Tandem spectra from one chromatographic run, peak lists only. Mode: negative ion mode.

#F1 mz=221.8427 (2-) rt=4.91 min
127.8693|8,
154.9918|8,
161.8942|8,
162.8386|346,
176.8371|17,
186.8731|10,
203.8321|23,
203.8755|12,
204.8839|15,
218.9103|13,
219.8460|7,
221.8425|999

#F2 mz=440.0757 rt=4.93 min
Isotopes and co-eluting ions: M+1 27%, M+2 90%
160.8417|999,
405.1058|34,
440.0756|272

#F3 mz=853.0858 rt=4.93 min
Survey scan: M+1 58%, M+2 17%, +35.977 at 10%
77.0294|128,
213.0155|239,
340.9472|125,
853.0920|999

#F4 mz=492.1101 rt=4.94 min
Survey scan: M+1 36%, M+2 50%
125.8727|175,
127.8695|355,
128.8770|174,
129.8663|154,
130.8742|94,
162.8389|489,
164.8363|143,
182.9326|117,
184.8760|138,
202.8876|120,
218.1275|465,
220.8535|999,
375.1564|216,
381.1054|518,
383.1048|909,
418.1623|93,
419.1633|315,
456.1339|671

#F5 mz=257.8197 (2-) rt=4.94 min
215.4286|65,
219.8455|461,
221.8425|999,
257.8188|22

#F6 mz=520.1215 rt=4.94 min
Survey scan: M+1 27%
58.0191|83,
73.9011|90,
99.8602|93,
127.8691|545,
128.8774|232,
129.8664|303,
143.8636|122,
301.7050|180,
306.2402|86,
409.1191|999,
411.1179|560,
442.1592|98,
484.1457|124,
500.0087|132

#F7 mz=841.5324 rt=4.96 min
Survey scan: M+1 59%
59.0127|93,
60.9261|183,
103.0783|81,
128.8637|86,
166.1415|77,
168.2090|77,
283.2449|279,
301.7048|159,
327.2333|504,
424.4481|85,
513.2915|181,
672.7803|103,
701.4800|121,
841.5314|999

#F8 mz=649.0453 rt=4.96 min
167.0532|16,
213.0146|34,
215.1679|58,
215.1935|150,
249.1415|15,
287.2645|15,
347.0131|29,
367.0186|23,
379.9305|16,
435.0237|199,
580.0523|17,
629.0374|35,
649.0464|999

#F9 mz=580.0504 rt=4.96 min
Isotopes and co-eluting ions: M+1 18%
60.9259|16,
60.9290|11,
78.9581|21,
196.0376|8,
233.2752|6,
285.9797|14,
301.7115|10,
328.1321|7,
367.0362|91,
430.7260|9,
491.0480|17,
559.0402|15,
560.0418|20,
580.0504|999

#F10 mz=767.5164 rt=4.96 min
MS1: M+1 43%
122.0006|75,
158.8371|77,
180.8162|76,
232.7755|86,
253.2178|999,
767.5151|517

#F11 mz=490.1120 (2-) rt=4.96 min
60.7950|91,
125.8726|398,
126.8803|109,
127.8697|463,
128.8775|229,
157.8624|107,
157.8794|56,
159.8595|135,
160.8417|191,
162.8383|240,
180.9369|179,
215.5732|501,
301.7046|71,
373.1603|274,
381.1061|999,
416.1628|215,
417.1656|941,
454.1332|131

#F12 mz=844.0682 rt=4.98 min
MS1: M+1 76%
60.9249|879,
60.9283|999,
169.9998|527,
203.2118|523,
701.4991|688,
844.0607|711

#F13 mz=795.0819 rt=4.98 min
60.0862|177,
281.2503|999,
441.3577|233,
576.6868|194,
795.0763|678

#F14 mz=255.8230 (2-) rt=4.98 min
216.3981|35,
219.8455|999

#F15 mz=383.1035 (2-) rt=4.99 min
59.0129|19,
60.7029|37,
72.0719|19,
126.8804|19,
127.8696|223,
128.8773|564,
159.8597|33,
198.6595|17,
216.3891|164,
255.2323|23,
271.7253|17,
314.9860|27,
321.3170|40,
322.9955|19,
342.9883|33,
354.3371|19,
362.9922|52,
383.1032|999

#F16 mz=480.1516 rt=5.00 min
78.9582|48,
125.8725|189,
126.8803|80,
140.0114|40,
155.8831|21,
157.8625|22,
168.8911|25,
196.0377|108,
283.2648|999,
407.1221|358

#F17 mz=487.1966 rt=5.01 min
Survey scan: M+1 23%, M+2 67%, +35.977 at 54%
73.0398|53,
125.8725|476,
126.8803|199,
141.8674|22,
155.8832|57,
157.8626|90,
168.8914|58,
215.8781|84,
259.1076|84,
414.1660|999

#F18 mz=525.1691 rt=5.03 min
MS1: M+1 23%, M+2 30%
74.0266|25,
125.8724|204,
126.8798|74,
127.8694|355,
128.8775|126,
135.9016|24,
157.8620|42,
157.8801|90,
159.8595|70,
219.1038|25,
414.1091|37,
414.1661|500,
416.1638|999,
424.9997|30,
489.1910|80

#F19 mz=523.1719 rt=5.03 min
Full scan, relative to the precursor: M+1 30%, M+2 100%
81.8749|21,
125.8725|401,
126.8803|146,
130.8683|22,
155.8831|58,
157.8631|93,
168.8919|36,
219.0913|48,
219.1168|62,
318.0318|24,
414.1661|999,
487.1942|132

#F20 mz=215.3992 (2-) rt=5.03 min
60.5739|20,
122.8937|31,
125.8725|999,
126.8807|58,
128.9956|37,
153.1280|37,
157.8627|272,
159.0421|35,
166.9918|94,
170.8709|49,
182.8599|63,
194.9874|128,
195.0063|31,
197.1197|27,
219.1072|70

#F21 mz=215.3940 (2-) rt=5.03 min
60.9274|31,
78.9177|21,
122.8932|27,
125.8725|999,
126.8800|74,
128.9947|27,
153.1273|21,
157.8627|293,
159.0418|34,
166.9920|77,
170.8706|47,
182.8578|71,
194.9871|133,
195.0059|35,
197.1178|31

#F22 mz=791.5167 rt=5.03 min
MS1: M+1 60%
60.9213|153,
60.9244|162,
277.2184|999,
513.2936|163,
702.1266|145,
746.6042|101,
791.5107|399

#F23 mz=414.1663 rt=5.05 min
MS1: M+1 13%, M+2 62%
125.8725|215,
126.8803|548,
157.8625|41,
160.8418|43,
216.1715|38,
288.2928|23,
414.1661|999

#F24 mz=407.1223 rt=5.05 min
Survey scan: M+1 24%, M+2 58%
60.9293|17,
125.8725|255,
126.8803|654,
128.8772|13,
157.8629|39,
215.0393|60,
215.0657|59,
281.2491|25,
407.1222|999

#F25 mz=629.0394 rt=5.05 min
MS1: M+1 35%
60.9274|43,
150.1485|15,
195.0950|14,
334.3287|16,
596.1916|15,
609.0303|34,
629.0399|999

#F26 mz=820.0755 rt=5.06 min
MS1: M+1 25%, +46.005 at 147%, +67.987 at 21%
131.9044|180,
219.0953|583,
330.3014|149,
406.3357|164,
575.2538|172,
820.0844|999

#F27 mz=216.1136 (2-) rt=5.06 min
60.5742|22,
61.9874|25,
122.8936|23,
125.8724|999,
126.8807|84,
145.0267|49,
157.8626|332,
170.8708|36,
172.9923|83,
219.0778|55

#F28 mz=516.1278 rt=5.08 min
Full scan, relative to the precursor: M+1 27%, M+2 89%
60.9262|32,
60.9295|38,
111.0061|23,
125.8726|270,
126.8801|95,
155.8832|59,
157.8621|86,
160.8415|234,
162.8392|30,
322.1711|24,
388.9088|36,
407.1224|999,
433.8432|26,
480.1516|98,
481.1380|29

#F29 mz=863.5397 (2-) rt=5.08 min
130.5215|269,
142.6811|234,
219.1101|999,
302.5760|330,
407.4324|298,
435.0191|820,
520.9509|292,
629.0389|446,
826.1811|297,
1430.1989|296

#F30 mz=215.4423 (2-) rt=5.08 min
122.8936|35,
125.8725|999,
126.8803|75,
128.9949|32,
157.8625|291,
159.0423|21,
166.9925|69,
170.8707|49,
182.8590|44,
194.9873|97,
195.0065|24,
219.1040|58

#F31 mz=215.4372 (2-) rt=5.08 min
60.6329|32,
116.9949|31,
122.8934|31,
125.8725|999,
126.8805|69,
128.9955|47,
153.1279|28,
157.8624|322,
159.0425|21,
166.9917|84,
170.8707|36,
182.8591|62,
194.9875|112,
195.0056|35,
197.1183|28,
217.5005|93

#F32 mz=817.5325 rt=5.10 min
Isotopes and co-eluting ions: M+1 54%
218.9829|580,
229.9108|133,
280.9257|123,
303.2341|999,
658.6823|151,
726.9592|131,
772.8416|137,
817.5289|569

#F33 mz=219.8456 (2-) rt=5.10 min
129.8668|23,
160.8416|135,
161.8565|8,
166.8654|6,
184.8763|12,
201.8346|28,
201.8791|7,
202.8875|17,
219.8455|999

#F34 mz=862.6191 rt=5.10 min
213.0144|596,
219.0199|999,
274.1845|259,
466.9458|277,
492.2616|269,
711.5374|299

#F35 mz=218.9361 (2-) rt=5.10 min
60.9267|59,
127.8692|79,
128.8698|56,
129.8664|178,
132.9899|58,
154.9918|101,
160.8416|999,
170.9870|160,
174.9890|455,
175.0372|134,
178.9924|298,
184.8770|71,
190.9916|170,
198.9813|181,
198.9997|265,
199.0176|58,
201.8351|248,
202.8874|57

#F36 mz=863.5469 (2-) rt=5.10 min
60.9240|786,
78.7524|302,
79.6156|338,
85.8687|318,
113.2093|320,
154.6826|340,
164.7084|296,
179.8430|365,
213.0146|999,
226.2054|346,
346.4418|345,
385.7981|339,
515.4026|331,
701.6039|655,
701.7215|451,
729.8247|364,
755.9808|326

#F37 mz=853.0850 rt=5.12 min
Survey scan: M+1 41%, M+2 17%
215.8794|505,
215.9058|959,
519.5369|145,
630.7982|136,
853.0936|999

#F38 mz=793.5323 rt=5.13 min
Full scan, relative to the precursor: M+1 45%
96.9594|52,
215.8910|87,
215.9166|416,
276.0045|48,
279.2336|999,
306.7286|50,
513.2884|74,
526.8713|56,
544.2136|53,
793.5303|491

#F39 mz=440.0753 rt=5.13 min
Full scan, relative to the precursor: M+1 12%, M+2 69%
125.8726|23,
160.8416|999,
162.8385|40,
218.9332|48,
405.1073|35,
440.0763|309

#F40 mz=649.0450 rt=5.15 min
147.8967|15,
213.0142|21,
217.2451|15,
218.7824|15,
219.1082|73,
237.7675|21,
303.0079|16,
347.0136|19,
367.0229|22,
435.0231|205,
575.9000|17,
629.0354|31,
649.0463|999

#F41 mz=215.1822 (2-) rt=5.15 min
60.5726|20,
61.9873|21,
116.9953|21,
122.8932|36,
125.8725|999,
126.8806|82,
127.8698|25,
128.9948|41,
153.1277|25,
157.8626|311,
159.0426|24,
166.9928|95,
170.8707|40,
182.8603|80,
194.9874|154,
195.0061|33,
197.1186|30,
219.1107|66

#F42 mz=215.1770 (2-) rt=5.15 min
60.5736|28,
116.9948|31,
122.8937|46,
125.8725|999,
126.8802|93,
128.9951|56,
153.1278|41,
157.8627|289,
159.0424|32,
166.9924|84,
170.8708|36,
182.8607|100,
186.8981|31,
194.9875|186,
195.0072|42,
197.1179|28,
219.0909|36,
219.1167|50

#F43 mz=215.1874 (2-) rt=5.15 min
60.5721|28,
122.8933|36,
125.8725|999,
126.8802|69,
127.8695|21,
128.9951|36,
153.1279|30,
157.8626|289,
166.9920|85,
170.8703|36,
182.8586|69,
194.9871|136,
195.0062|33,
197.1184|32,
219.0919|60

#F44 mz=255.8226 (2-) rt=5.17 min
219.8455|999

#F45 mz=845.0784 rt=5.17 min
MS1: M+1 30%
278.3443|552,
287.9985|505,
298.7371|606,
301.7050|999,
303.1083|588,
548.2522|657,
845.0711|707

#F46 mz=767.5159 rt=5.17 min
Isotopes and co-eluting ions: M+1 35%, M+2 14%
71.9205|69,
253.2172|999,
255.2335|79,
264.0103|82,
430.8101|76,
513.2944|90,
627.2695|90,
767.5187|502

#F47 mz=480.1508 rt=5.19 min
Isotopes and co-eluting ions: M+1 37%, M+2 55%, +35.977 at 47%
60.9254|42,
78.9581|40,
125.8725|479,
126.8805|223,
140.0114|36,
141.8681|47,
155.8835|75,
157.8624|126,
162.8397|44,
168.8913|56,
196.0390|79,
201.9192|30,
255.2352|44,
283.2648|817,
335.2337|27,
407.1222|999,
460.0029|35,
461.0047|42

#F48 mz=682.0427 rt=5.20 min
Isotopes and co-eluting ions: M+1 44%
123.1051|46,
143.0105|289,
213.0145|401,
219.0957|199,
229.0089|64,
239.0107|53,
385.1628|48,
453.0338|999,
578.3561|50,
650.0500|68,
682.0425|505

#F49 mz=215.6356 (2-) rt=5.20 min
122.8935|21,
125.8724|999,
126.8801|58,
157.8625|255,
166.9925|46,
170.8705|39,
182.8593|25,
194.9870|60

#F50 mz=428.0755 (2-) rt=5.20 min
127.8694|21,
160.8416|999,
219.0851|50,
219.1106|23,
383.2960|23,
393.1063|30,
428.0747|315

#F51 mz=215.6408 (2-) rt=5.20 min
122.8930|23,
125.8724|999,
126.8801|75,
157.8626|279,
166.9925|55,
170.8704|50,
182.8594|27,
194.9882|58,
197.1185|22,
219.0956|27

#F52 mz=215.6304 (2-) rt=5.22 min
60.6059|21,
125.8724|999,
126.8802|69,
128.9949|21,
157.8624|294,
166.9922|41,
170.8705|44,
182.8591|36,
194.9877|81,
218.1239|69

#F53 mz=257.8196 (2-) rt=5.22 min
215.9887|44,
219.8456|503,
221.8426|999,
257.8186|21

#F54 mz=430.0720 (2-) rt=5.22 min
60.7936|21,
148.9092|37,
160.8420|63,
162.8386|999,
171.9456|22,
215.5995|157,
267.9447|21,
395.1064|26,
430.0729|300

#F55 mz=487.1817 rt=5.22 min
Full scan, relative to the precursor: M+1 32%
73.0397|698,
85.0397|69,
125.8727|426,
126.8805|134,
157.8622|82,
160.8419|64,
173.0570|104,
215.9454|611,
219.8447|78,
234.2463|52,
259.1070|866,
323.9590|55,
380.4030|56,
388.3041|55,
410.1019|50,
414.1663|999,
487.1828|567

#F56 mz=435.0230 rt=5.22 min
67.0817|5,
115.1460|5,
128.8773|8,
129.0930|5,
215.9144|11,
215.9356|59,
306.9995|6,
327.0073|28,
343.7735|5,
347.0118|21,
354.9346|6,
354.9789|7,
367.0185|11,
374.9887|6,
395.0066|15,
401.1273|6,
415.0152|22,
435.0234|999

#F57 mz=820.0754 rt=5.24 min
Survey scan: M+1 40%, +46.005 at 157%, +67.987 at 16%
60.9288|147,
60.9318|93,
143.0460|59,
158.0045|59,
205.0740|64,
215.0533|995,
277.3051|63,
294.8622|63,
443.3483|63,
465.1057|69,
779.3452|58,
820.0768|999

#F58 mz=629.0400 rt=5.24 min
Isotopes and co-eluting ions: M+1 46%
60.9263|28,
60.9294|33,
177.1622|19,
195.2316|16,
248.7609|17,
294.2335|16,
299.8558|16,
304.7088|19,
340.1608|19,
434.1506|17,
609.0367|22,
629.0399|999

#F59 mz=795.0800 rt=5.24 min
60.9225|85,
60.9259|125,
74.0890|65,
96.9589|82,
148.8567|77,
148.8709|67,
167.9449|77,
279.2336|999,
280.2372|693,
281.2427|99,
513.2869|81,
702.7045|89,
702.9086|88,
754.8213|76,
795.0715|250

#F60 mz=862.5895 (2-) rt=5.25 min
60.7752|289,
60.7782|153,
126.9272|126,
130.9948|119,
156.3315|132,
213.0141|187,
215.7018|999,
215.7284|646,
257.0690|154,
465.5919|140,
788.3735|146

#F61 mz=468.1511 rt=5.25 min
125.8725|102,
126.8803|31,
157.8623|26,
160.8411|31,
162.8386|999,
395.1220|229

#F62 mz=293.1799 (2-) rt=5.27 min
60.7865|19,
96.9592|501,
164.8354|13,
169.3147|10,
215.6301|66,
215.6566|32,
244.9847|13,
252.9901|28,
272.9966|32,
293.1798|999

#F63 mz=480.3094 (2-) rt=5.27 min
60.8199|78,
78.9582|77,
125.8724|411,
126.8802|179,
141.8674|56,
155.8822|58,
157.8623|95,
168.8919|76,
196.0383|113,
215.4207|293,
215.4474|261,
255.2332|74,
283.2650|932,
301.6592|75,
407.1225|999,
459.9926|86,
480.3094|103,
509.2299|53

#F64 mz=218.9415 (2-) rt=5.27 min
60.8168|71,
127.8695|45,
129.8668|145,
154.9923|52,
160.8416|999,
170.9870|87,
174.9897|228,
175.0373|55,
178.9925|119,
179.0096|40,
184.8764|78,
190.9922|89,
198.9818|142,
198.9997|157,
201.8344|194,
201.8792|61,
202.8870|57,
215.4420|430

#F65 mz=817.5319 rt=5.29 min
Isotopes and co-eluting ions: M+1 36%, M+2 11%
113.1017|107,
173.9063|99,
218.9870|490,
298.9939|96,
303.2338|999,
336.0010|94,
513.2873|156,
589.2134|102,
817.5293|652

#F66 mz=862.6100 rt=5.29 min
213.0145|133,
215.7578|199,
215.7829|999,
326.6717|115,
365.8235|114,
396.7960|113

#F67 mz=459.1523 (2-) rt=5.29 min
50.8290|27,
60.7431|48,
60.7460|41,
82.4538|29,
82.4732|28,
114.5700|33,
134.8653|28,
185.0597|28,
215.9612|112,
215.9871|212,
222.8493|48,
245.0910|999,
398.9933|34,
438.9885|34,
459.1533|244

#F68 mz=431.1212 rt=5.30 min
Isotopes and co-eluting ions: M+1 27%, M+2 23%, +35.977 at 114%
125.0966|46,
125.8726|61,
126.8801|155,
160.8421|62,
162.8386|999,
163.8386|120,
164.8360|229,
171.0552|72,
173.0583|413,
187.0982|54,
199.0373|542,
215.9483|82,
215.9735|416,
231.0098|68,
231.0750|968,
370.9926|66,
390.9955|154,
411.0031|206

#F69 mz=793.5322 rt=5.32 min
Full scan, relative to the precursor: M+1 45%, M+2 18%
60.9264|74,
62.9090|26,
96.9590|44,
279.2334|999,
281.2503|25,
414.8787|25,
513.2891|100,
702.4730|34,
793.5308|492

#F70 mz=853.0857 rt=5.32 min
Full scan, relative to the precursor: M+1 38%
102.8989|92,
147.0195|91,
213.0141|180,
302.8665|103,
747.8361|104,
753.4894|112,
853.0904|999

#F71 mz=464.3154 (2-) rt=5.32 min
60.9324|100,
78.9581|758,
79.5262|47,
80.2589|45,
92.4974|42,
134.3106|48,
140.0111|441,
152.9955|56,
158.8461|621,
160.8410|198,
162.8387|91,
179.8396|49,
185.2299|49,
196.0379|751,
248.7995|44,
267.2704|410,
301.6511|135,
464.3150|999

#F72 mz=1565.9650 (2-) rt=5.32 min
143.2829|727,
198.7481|597,
213.8368|638,
384.5358|717,
576.4303|821,
701.6764|999,
829.2610|773

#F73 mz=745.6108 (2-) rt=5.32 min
60.9224|999,
171.3957|637,
701.4808|872,
719.0869|724

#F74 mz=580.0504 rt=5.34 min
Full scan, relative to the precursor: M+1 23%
60.9282|14,
101.8754|6,
238.9700|8,
301.7052|13,
356.0989|7,
367.0358|95,
459.8820|7,
491.0452|10,
559.0347|18,
560.0417|20,
580.0504|999

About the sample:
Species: Danio rerio
Instrument: Thermo Q Exactive HF-X Orbitrap
Preparation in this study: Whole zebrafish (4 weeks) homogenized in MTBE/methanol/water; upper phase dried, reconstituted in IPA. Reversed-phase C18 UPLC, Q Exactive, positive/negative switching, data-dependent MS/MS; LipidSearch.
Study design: Lipidomics of skeletal muscle from zebrafish lacking Tango2, a gene mutated in human episodic rhabdomyolysis, compared with wild-type siblings. The study asks how Tango2 deficiency alters glycerolipid composition at the basal state.
Time: 4 weeks
Method: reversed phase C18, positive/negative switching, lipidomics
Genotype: wild type
Material: muscle
Data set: Lipidomics of Tango2 Deficient and Wildtype Zebrafish Muscle Tissue
